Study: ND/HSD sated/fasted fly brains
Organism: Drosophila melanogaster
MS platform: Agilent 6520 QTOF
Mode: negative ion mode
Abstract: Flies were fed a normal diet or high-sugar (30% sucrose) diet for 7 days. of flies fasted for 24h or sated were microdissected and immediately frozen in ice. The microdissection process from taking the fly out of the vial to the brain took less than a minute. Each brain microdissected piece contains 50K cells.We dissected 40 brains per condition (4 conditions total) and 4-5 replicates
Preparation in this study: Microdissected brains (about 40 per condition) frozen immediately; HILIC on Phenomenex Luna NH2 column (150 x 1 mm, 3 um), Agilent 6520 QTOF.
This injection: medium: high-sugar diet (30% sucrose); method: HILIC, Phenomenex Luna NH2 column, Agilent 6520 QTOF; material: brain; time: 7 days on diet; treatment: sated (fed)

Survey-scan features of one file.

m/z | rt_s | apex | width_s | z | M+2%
699.493 | 128 | 2.3e3 | 39 | - | -
601.520 | 129 | 9.8e3 | 31 | - | -
377.220 | 130 | 3.4e3 | 31 | 1 | -
280.265 | 131 | 5.2e5 | 29 | 1 | -
297.262 | 131 | 3.9e3 | 32 | - | -
278.249 | 132 | 6.7e4 | 30 | 1 | -
293.230 | 132 | 2.3e3 | 23 | - | -
290.212 | 132 | 2.1e3 | 33 | - | -
282.277 | 133 | 2.9e4 | 30 | - | -
300.270 | 133 | 1.5e4 | 31 | 1 | -
152.930 | 133 | 4.4e3 | 34 | - | -
393.215 | 133 | 2.7e3 | 36 | - | -
421.154 | 134 | 2.8e3 | 33 | - | -
254.248 | 135 | 8.3e3 | 30 | - | -
123.011 | 135 | 2.2e3 | 29 | - | -
348.229 | 145 | 2.6e3 | 28 | - | -
385.179 | 145 | 2.5e3 | 36 | - | -
364.222 | 145 | 2.2e3 | 20 | - | -
332.232 | 146 | 3.2e3 | 29 | 1 | -
350.240 | 146 | 2.1e3 | 25 | - | -
119.036 | 147 | 1.4e4 | 41 | 1 | -
1001.919 | 147 | 1.2e4 | 30 | - | -
312.254 | 147 | 4.9e3 | 38 | 1 | -
314.269 | 147 | 3.0e3 | 12 | 1 | -
186.972 | 147 | 3.0e3 | 17 | - | -
178.087 | 148 | 2.8e3 | 16 | - | -
328.248 | 149 | 2.2e3 | 14 | 1 | -
174.956 | 150 | 2.3e3 | 13 | - | -
955.972 | 151 | 2.4e4 | 19 | 1 | -
996.011 | 151 | 1.3e4 | 19 | - | -
999.921 | 151 | 1.2e4 | 27 | 1 | -
982.992 | 151 | 1.0e4 | 20 | 1 | -
311.203 | 151 | 3.7e3 | 5 | - | -
159.082 | 152 | 2.2e3 | 10 | - | -
966.997 | 155 | 3.1e4 | 18 | 1 | -
966.001 | 155 | 2.6e4 | 19 | - | -
957.969 | 155 | 9.3e3 | 19 | 1 | 4
235.180 | 155 | 4.1e3 | 11 | - | -
1033.988 | 155 | 3.3e3 | 20 | - | -
997.014 | 155 | 3.2e3 | 19 | 1 | -
1002.922 | 155 | 2.5e3 | 27 | 1 | -
1015.985 | 155 | 2.4e3 | 19 | - | -
846.599 | 156 | 5.4e3 | 9 | 1 | 27
794.550 | 156 | 3.8e3 | 8 | 1 | 27
233.154 | 157 | 2.0e4 | 5 | 1 | -
788.542 | 157 | 4.2e3 | 6 | 1 | -
151.039 | 158 | 4.0e4 | 11 | 1 | -
816.572 | 158 | 2.3e4 | 6 | 1 | 96
842.585 | 158 | 1.6e4 | 6 | 1 | 77
264.160 | 158 | 1.5e4 | 13 | 1 | -
790.554 | 158 | 1.2e4 | 6 | 1 | 67
840.573 | 158 | 1.0e4 | 6 | 1 | -
814.558 | 158 | 6.8e3 | 6 | 1 | -
303.201 | 158 | 2.7e3 | 8 | 1 | -
1040.038 | 160 | 2.7e4 | 4 | 1 | 6
580.350 | 160 | 1.2e4 | 5 | 1 | 55
176.070 | 160 | 1.1e4 | 9 | 1 | -
433.235 | 160 | 2.1e3 | 6 | 1 | -
554.335 | 161 | 1.2e4 | 6 | 1 | 51
578.344 | 161 | 9.0e3 | 6 | 1 | -
552.328 | 161 | 8.8e3 | 6 | 1 | -
435.249 | 161 | 2.3e3 | 5 | - | -
564.343 | 163 | 9.0e3 | 6 | 1 | 11
349.068 | 164 | 2.4e3 | 6 | - | -
192.066 | 165 | 4.4e3 | 9 | - | -
695.309 | 167 | 3.1e3 | 6 | - | -
756.591 | 170 | 2.9e4 | 7 | 1 | 19
754.575 | 170 | 2.3e4 | 7 | 1 | -
770.570 | 170 | 8.2e3 | 7 | 1 | -
728.560 | 171 | 7.2e5 | 6 | 1 | 17
726.545 | 171 | 5.2e5 | 6 | 1 | -
724.525 | 171 | 5.4e3 | 7 | 1 | -
768.554 | 171 | 4.6e3 | 7 | 1 | -
772.582 | 171 | 3.5e3 | 6 | 1 | 19
281.253 | 171 | 3.4e3 | 6 | - | -
742.540 | 172 | 8.3e5 | 7 | 1 | 25
740.524 | 172 | 5.9e5 | 6 | 1 | -
716.523 | 172 | 3.2e5 | 7 | 1 | 14
738.508 | 172 | 2.8e5 | 7 | 1 | -
702.543 | 172 | 4.4e4 | 7 | 1 | 14
700.527 | 172 | 1.5e4 | 7 | 1 | -
698.513 | 172 | 1.0e4 | 6 | 1 | -
720.507 | 172 | 8.9e3 | 7 | 1 | 51
279.233 | 172 | 8.0e3 | 8 | - | -
277.217 | 172 | 3.4e3 | 8 | - | -
283.264 | 172 | 2.2e3 | 31 | 1 | -
714.508 | 173 | 3.9e5 | 6 | 1 | -
712.493 | 173 | 1.5e5 | 6 | 1 | -
736.492 | 173 | 4.3e4 | 7 | 1 | -
734.476 | 173 | 7.5e3 | 6 | 1 | -
710.476 | 173 | 7.4e3 | 7 | 1 | -
688.492 | 174 | 3.6e4 | 7 | 1 | 26
686.476 | 175 | 1.8e4 | 7 | - | -
660.462 | 175 | 3.6e3 | 8 | 1 | -
580.337 | 179 | 5.5e3 | 7 | 1 | 9
635.411 | 180 | 2.2e3 | 9 | 1 | -
473.305 | 182 | 3.8e3 | 8 | 1 | -
281.266 | 182 | 2.8e3 | 17 | - | -
687.543 | 184 | 7.4e4 | 13 | 1 | 24
685.528 | 187 | 7.8e3 | 14 | 1 | -
583.365 | 187 | 4.0e3 | 11 | 1 | 17
659.512 | 189 | 5.8e4 | 12 | 1 | 22
207.069 | 189 | 8.5e3 | 481 | - | -
555.335 | 191 | 5.6e3 | 10 | 1 | 9
657.497 | 192 | 1.6e4 | 12 | 1 | -
631.481 | 193 | 2.2e4 | 12 | 1 | 29
629.467 | 194 | 3.3e3 | 13 | 1 | -
596.333 | 198 | 2.4e3 | 11 | 1 | -
327.265 | 199 | 8.6e3 | 13 | - | -
466.330 | 207 | 2.0e4 | 13 | 1 | 6
800.543 | 208 | 1.0e4 | 14 | 1 | -
786.564 | 208 | 8.8e3 | 14 | 1 | 20
480.308 | 209 | 2.6e4 | 13 | 1 | -
784.549 | 209 | 6.0e3 | 15 | 1 | -
717.528 | 209 | 2.4e3 | 43 | - | -
798.527 | 210 | 7.0e3 | 14 | 1 | -
500.275 | 211 | 2.3e3 | 11 | 1 | -
478.293 | 212 | 4.3e4 | 12 | 1 | -
281.251 | 212 | 2.5e3 | 12 | - | -
796.512 | 213 | 3.9e3 | 14 | 1 | -
804.401 | 213 | 2.8e3 | 13 | 1 | 25
476.277 | 215 | 3.8e4 | 13 | 1 | -
452.277 | 215 | 1.8e4 | 14 | 1 | -
474.262 | 218 | 8.9e3 | 14 | 1 | -
450.262 | 220 | 2.4e4 | 14 | 1 | -
217.030 | 222 | 2.1e3 | 92 | - | -
421.226 | 229 | 3.2e4 | 15 | 1 | 9
465.304 | 230 | 5.2e3 | 16 | - | -
704.559 | 230 | 2.4e3 | 18 | 1 | -
485.283 | 233 | 3.9e5 | 16 | 1 | 5
321.210 | 233 | 5.0e3 | 14 | - | -
451.451 | 233 | 3.7e3 | 16 | 1 | 8
659.247 | 233 | 3.3e3 | 14 | 1 | 26
248.972 | 234 | 5.6e3 | 100 | - | -
381.232 | 236 | 6.1e3 | 17 | 1 | 13
425.257 | 237 | 3.5e3 | 17 | 1 | -
307.195 | 237 | 2.2e3 | 14 | - | -
771.517 | 238 | 2.7e4 | 18 | 1 | -
773.531 | 238 | 1.3e4 | 19 | 1 | 17
337.206 | 238 | 8.0e3 | 16 | 1 | -
423.420 | 239 | 6.5e3 | 16 | 1 | -
395.389 | 240 | 1.2e4 | 27 | - | -
769.502 | 241 | 1.7e4 | 18 | 1 | -
767.487 | 241 | 3.6e3 | 17 | 1 | -
293.179 | 242 | 3.0e4 | 15 | 1 | 7
747.516 | 242 | 1.1e4 | 18 | 1 | -
1040.041 | 243 | 2.6e4 | 4 | 1 | 5
745.504 | 243 | 2.4e4 | 17 | 1 | -
250.145 | 243 | 1.1e4 | 13 | 1 | -
743.501 | 245 | 8.9e3 | 14 | 1 | -
719.487 | 245 | 5.2e3 | 18 | - | -
396.393 | 245 | 4.1e3 | 24 | - | -
367.217 | 245 | 3.8e3 | 18 | 1 | -
353.201 | 246 | 1.0e4 | 16 | 1 | 11
323.190 | 246 | 4.1e3 | 17 | 1 | -
441.252 | 246 | 3.1e3 | 20 | 1 | -
411.242 | 246 | 2.6e3 | 16 | 1 | -
717.508 | 246 | 2.3e3 | 22 | - | -
397.226 | 247 | 6.0e3 | 16 | 1 | -
720.491 | 248 | 2.4e3 | 20 | 1 | -
309.174 | 249 | 1.4e4 | 16 | 1 | -
1040.039 | 252 | 2.7e4 | 4 | 1 | -
381.372 | 252 | 2.9e3 | 17 | 1 | -
983.999 | 252 | 2.3e3 | 10 | - | -
339.200 | 253 | 1.7e4 | 18 | 1 | 8
393.373 | 256 | 6.8e3 | 18 | 1 | -
265.148 | 257 | 5.4e4 | 17 | 1 | 6
279.163 | 257 | 5.8e3 | 19 | - | -
367.358 | 259 | 5.4e4 | 18 | 1 | 5
439.112 | 259 | 2.2e3 | 18 | 1 | -
325.184 | 263 | 8.4e4 | 18 | 1 | 6
499.148 | 263 | 5.9e3 | 18 | - | -
353.342 | 265 | 3.5e3 | 22 | 1 | -
215.032 | 266 | 5.5e3 | 87 | - | -
303.199 | 267 | 9.9e3 | 21 | 1 | 7
311.168 | 270 | 8.4e4 | 19 | 1 | 7
339.326 | 270 | 5.0e4 | 20 | 1 | 4
183.011 | 270 | 3.6e3 | 28 | 1 | -
485.133 | 271 | 7.1e3 | 18 | 1 | -
297.152 | 281 | 3.4e4 | 21 | 1 | 7
449.133 | 282 | 3.3e3 | 24 | - | -
275.168 | 283 | 1.8e4 | 25 | 1 | 9
471.117 | 284 | 3.3e3 | 23 | - | -
311.295 | 285 | 1.2e4 | 25 | 1 | 4
130.087 | 288 | 5.3e3 | 40 | - | -
297.279 | 294 | 3.7e3 | 24 | 1 | -
208.934 | 294 | 2.3e3 | 54 | - | -
232.924 | 296 | 3.7e3 | 73 | - | -
309.279 | 296 | 2.3e3 | 21 | 1 | -
285.270 | 300 | 9.0e3 | 23 | - | -
1040.040 | 303 | 2.3e4 | 4 | 1 | -
365.263 | 303 | 2.4e3 | 16 | 1 | -
283.264 | 304 | 3.9e5 | 22 | 1 | -
379.251 | 305 | 1.1e4 | 23 | 1 | 15
377.235 | 311 | 3.6e3 | 30 | 1 | -
281.248 | 314 | 1.5e5 | 24 | 1 | -
321.211 | 314 | 4.5e3 | 24 | 1 | -
269.248 | 316 | 1.9e4 | 26 | 1 | -
864.564 | 318 | 3.3e3 | 26 | 1 | 10
267.233 | 319 | 4.3e3 | 29 | 1 | -
861.547 | 321 | 5.8e4 | 33 | 1 | 17
881.515 | 321 | 3.5e3 | 37 | - | -
279.233 | 322 | 1.3e5 | 26 | 1 | -
859.534 | 324 | 1.5e5 | 32 | 1 | -
255.233 | 327 | 2.9e5 | 27 | 1 | 2
375.220 | 327 | 2.5e3 | 26 | - | -
805.985 | 328 | 4.1e4 | 4 | 1 | -
955.972 | 328 | 3.1e4 | 4 | 1 | 34
1040.040 | 328 | 2.2e4 | 4 | 1 | 8
351.220 | 328 | 7.7e3 | 27 | 1 | -
1176.239 | 328 | 2.9e3 | 6 | - | -
857.519 | 330 | 1.2e5 | 34 | 1 | -
879.501 | 330 | 2.9e3 | 39 | - | -
277.217 | 332 | 4.0e4 | 28 | 1 | -
835.532 | 334 | 1.7e4 | 37 | - | -
349.205 | 335 | 2.6e3 | 30 | 1 | -
855.503 | 336 | 3.5e4 | 35 | 1 | -
834.521 | 336 | 1.8e4 | 35 | - | -
836.536 | 337 | 7.0e3 | 36 | 1 | 19
253.217 | 339 | 1.1e5 | 31 | 1 | -
833.518 | 339 | 3.5e4 | 36 | - | -
1040.040 | 340 | 2.4e4 | 4 | 1 | -
853.487 | 341 | 5.7e3 | 36 | 1 | -
831.502 | 342 | 1.8e4 | 36 | 1 | -
808.506 | 342 | 4.9e3 | 39 | - | -
293.179 | 344 | 6.4e3 | 34 | - | -
241.217 | 345 | 1.2e4 | 35 | - | -
809.512 | 347 | 2.5e3 | 32 | 1 | -
807.502 | 348 | 1.1e4 | 36 | - | -
242.220 | 349 | 2.5e3 | 31 | - | -
829.486 | 350 | 4.5e3 | 34 | 1 | -
806.490 | 350 | 2.9e3 | 38 | - | -
341.108 | 356 | 1.1e4 | 95 | - | -
377.085 | 356 | 7.9e3 | 49 | 1 | 42
805.487 | 356 | 6.2e3 | 38 | - | -
379.081 | 359 | 3.1e3 | 28 | - | -
323.189 | 362 | 1.5e4 | 34 | 1 | 21
248.972 | 362 | 5.8e3 | 90 | - | -
309.204 | 362 | 3.0e3 | 34 | - | -
227.202 | 363 | 6.2e5 | 33 | 1 | 2
179.055 | 364 | 6.1e3 | 56 | - | -
742.538 | 375 | 3.1e3 | 191 | - | -
225.185 | 377 | 7.5e3 | 40 | 1 | -
728.558 | 377 | 3.4e3 | 186 | - | -
447.133 | 380 | 4.3e3 | 38 | - | -
213.185 | 389 | 2.6e3 | 46 | - | -
203.082 | 390 | 2.9e3 | 35 | 1 | -
1040.038 | 394 | 2.2e4 | 4 | 1 | -
114.056 | 399 | 1.4e4 | 50 | - | -
248.970 | 400 | 3.4e3 | 7 | - | -
164.071 | 401 | 2.2e3 | 45 | - | -
157.122 | 418 | 2.3e3 | 9 | 1 | -
199.170 | 419 | 1.5e4 | 32 | 1 | -
1040.040 | 442 | 1.9e4 | 4 | - | -
339.228 | 468 | 8.1e3 | 15 | 1 | -
171.138 | 473 | 6.5e3 | 15 | 1 | -
1041.040 | 479 | 5.1e3 | 4 | - | -
247.044 | 490 | 2.5e3 | 66 | - | -
157.123 | 498 | 2.8e4 | 11 | 1 | -
207.011 | 509 | 2.4e3 | 10 | - | -
143.107 | 520 | 9.2e3 | 10 | 1 | -
174.955 | 521 | 2.1e3 | 76 | - | -
110.975 | 522 | 2.1e3 | 10 | - | -
175.043 | 526 | 1.5e4 | 488 | 1 | -
232.923 | 526 | 5.9e3 | 113 | - | -
267.073 | 526 | 3.7e3 | 52 | 1 | -
116.962 | 526 | 3.0e3 | 52 | - | -
173.957 | 526 | 2.2e3 | 209 | - | -
172.957 | 527 | 2.0e4 | 399 | - | -
208.934 | 527 | 3.2e3 | 56 | - | -
210.923 | 527 | 2.3e3 | 56 | - | -
242.078 | 528 | 3.6e3 | 10 | - | -
318.096 | 529 | 2.6e3 | 37 | - | -
599.318 | 530 | 3.7e3 | 11 | 1 | -
597.304 | 534 | 8.3e3 | 15 | - | -
316.116 | 535 | 4.8e3 | 38 | 1 | -
242.079 | 536 | 3.5e3 | 34 | - | -
171.006 | 537 | 3.7e3 | 29 | - | -
598.307 | 537 | 2.5e3 | 15 | - | -
1040.039 | 541 | 1.9e4 | 4 | 1 | 6
129.092 | 542 | 2.8e3 | 10 | - | -
816.572 | 543 | 7.4e3 | 11 | 1 | 20
232.923 | 543 | 2.2e3 | 17 | - | -
814.560 | 545 | 1.5e4 | 11 | 1 | -
194.939 | 545 | 2.8e3 | 124 | - | -
596.291 | 545 | 2.8e3 | 14 | - | -
812.543 | 547 | 8.2e3 | 12 | 1 | -
595.288 | 549 | 8.2e3 | 15 | - | -
772.548 | 549 | 3.3e3 | 10 | 1 | -
810.524 | 552 | 4.9e3 | 13 | 1 | -
593.273 | 552 | 3.3e3 | 12 | 1 | -
808.510 | 554 | 1.1e4 | 13 | 1 | -
786.529 | 556 | 2.7e5 | 13 | 1 | -
824.483 | 556 | 3.7e3 | 15 | 1 | -
822.468 | 558 | 3.2e3 | 15 | 1 | -
806.494 | 559 | 9.5e3 | 14 | 1 | -
569.272 | 559 | 5.8e3 | 16 | - | -
784.513 | 560 | 2.5e5 | 14 | 1 | -
772.516 | 561 | 2.1e3 | 14 | - | -
782.497 | 564 | 2.6e5 | 14 | 1 | -
820.450 | 564 | 3.3e3 | 17 | 1 | -
182.012 | 565 | 8.9e3 | 23 | 1 | -
804.478 | 565 | 8.8e3 | 17 | 1 | -
180.066 | 565 | 7.8e3 | 24 | - | -
760.511 | 566 | 3.2e4 | 15 | 1 | 21
818.437 | 567 | 4.1e3 | 16 | 1 | -
693.447 | 567 | 2.2e3 | 14 | - | -
780.482 | 568 | 3.1e5 | 13 | 1 | -
802.463 | 568 | 1.1e4 | 16 | 1 | -
758.496 | 570 | 5.3e4 | 13 | 1 | -
778.467 | 572 | 1.5e5 | 12 | 1 | -
756.482 | 573 | 5.0e4 | 12 | 1 | -
800.448 | 573 | 6.7e3 | 13 | 1 | -
816.424 | 573 | 2.5e3 | 14 | 1 | -
734.496 | 575 | 3.0e3 | 12 | 1 | -
754.466 | 576 | 1.9e4 | 12 | 1 | -
732.482 | 577 | 6.0e3 | 12 | 1 | -
1040.038 | 579 | 1.3e4 | 4 | - | -
730.467 | 581 | 3.2e3 | 11 | - | -
210.924 | 585 | 2.1e3 | 26 | - | -
242.175 | 597 | 4.3e3 | 16 | - | -
163.999 | 602 | 2.5e3 | 23 | - | -
375.949 | 604 | 2.4e3 | 25 | - | -
271.003 | 608 | 1.3e4 | 20 | 1 | 11
124.007 | 609 | 1.5e5 | 22 | - | -
126.004 | 610 | 8.6e3 | 22 | - | -
249.022 | 610 | 4.9e3 | 19 | - | -
286.976 | 610 | 3.8e3 | 19 | - | -
125.009 | 612 | 5.7e3 | 24 | - | -
194.939 | 625 | 2.3e3 | 119 | - | -
247.043 | 635 | 2.2e3 | 71 | - | -
145.061 | 641 | 3.9e4 | 20 | 1 | -
127.051 | 641 | 4.8e3 | 22 | - | -
167.043 | 642 | 8.6e3 | 23 | 1 | -
313.113 | 643 | 2.8e3 | 16 | 1 | -
183.017 | 645 | 2.4e3 | 23 | - | -
116.962 | 665 | 2.8e3 | 121 | - | -
176.044 | 687 | 2.9e3 | 20 | - | -
154.062 | 691 | 1.7e4 | 31 | 1 | -
247.040 | 691 | 4.3e3 | 30 | 1 | -
176.983 | 691 | 3.1e3 | 33 | - | -
214.048 | 692 | 1.6e4 | 16 | 1 | -
272.005 | 693 | 3.5e3 | 11 | - | -
288.908 | 693 | 2.3e3 | 10 | - | -
232.924 | 694 | 8.4e3 | 12 | 1 | -
272.007 | 694 | 3.3e3 | 14 | - | -
286.911 | 695 | 5.0e3 | 10 | - | -
208.934 | 698 | 3.5e3 | 30 | - | -
722.472 | 701 | 2.5e3 | 11 | 2 | -
164.038 | 703 | 4.5e3 | 15 | - | -
212.020 | 704 | 2.1e3 | 34 | - | -
522.282 | 706 | 3.2e3 | 13 | 1 | 14
723.480 | 707 | 4.4e3 | 18 | 2 | -
92.928 | 711 | 6.3e3 | 20 | - | -
312.908 | 712 | 4.1e3 | 17 | 1 | 49
710.471 | 712 | 3.1e3 | 26 | 2 | -
502.630 | 712 | 2.5e3 | 17 | - | -
268.800 | 713 | 1.1e4 | 16 | - | -
312.906 | 713 | 4.2e3 | 15 | 1 | 47
257.923 | 713 | 3.2e3 | 14 | - | -
259.920 | 713 | 3.1e3 | 14 | - | -
260.919 | 713 | 2.1e3 | 12 | - | -
258.920 | 714 | 1.4e4 | 15 | - | -
955.971 | 715 | 1.1e4 | 27 | 1 | 38
330.918 | 715 | 7.1e3 | 14 | 1 | 51
270.797 | 715 | 6.9e3 | 16 | - | -
266.803 | 715 | 6.9e3 | 16 | - | -
150.886 | 715 | 3.5e3 | 19 | - | -
326.759 | 715 | 3.1e3 | 18 | - | -
328.755 | 715 | 2.8e3 | 15 | - | -
520.267 | 715 | 2.7e3 | 12 | 1 | -
442.675 | 715 | 2.7e3 | 13 | - | -
272.794 | 715 | 2.4e3 | 17 | - | -
276.931 | 715 | 2.2e3 | 10 | 1 | 15
94.925 | 716 | 4.2e3 | 23 | - | -
152.883 | 716 | 3.6e3 | 20 | - | -
444.672 | 716 | 3.4e3 | 13 | - | -
560.590 | 716 | 2.5e3 | 14 | - | -
256.851 | 721 | 2.8e3 | 8 | - | -
258.848 | 721 | 2.7e3 | 8 | - | -
152.938 | 722 | 2.8e3 | 32 | - | -
223.019 | 726 | 3.4e3 | 44 | - | -
304.936 | 727 | 2.2e3 | 10 | - | -
222.934 | 729 | 2.2e3 | 33 | - | -
304.857 | 729 | 2.1e3 | 30 | - | -
246.897 | 730 | 3.2e3 | 37 | - | -
141.016 | 731 | 5.3e4 | 62 | - | -
305.022 | 731 | 4.1e3 | 38 | 1 | -
246.980 | 732 | 7.4e3 | 57 | - | -
345.014 | 732 | 3.5e3 | 44 | - | -
410.986 | 732 | 3.1e3 | 40 | 1 | -
368.975 | 733 | 2.6e3 | 39 | - | -
304.938 | 733 | 2.5e3 | 31 | - | -
352.942 | 733 | 2.4e3 | 45 | - | -
387.024 | 733 | 2.2e3 | 35 | - | -
352.862 | 734 | 3.2e3 | 41 | - | -
181.008 | 734 | 2.5e3 | 55 | - | -
142.020 | 737 | 3.1e3 | 62 | - | -
59.015 | 738 | 1.2e4 | 65 | - | -
328.983 | 738 | 5.4e3 | 44 | - | -
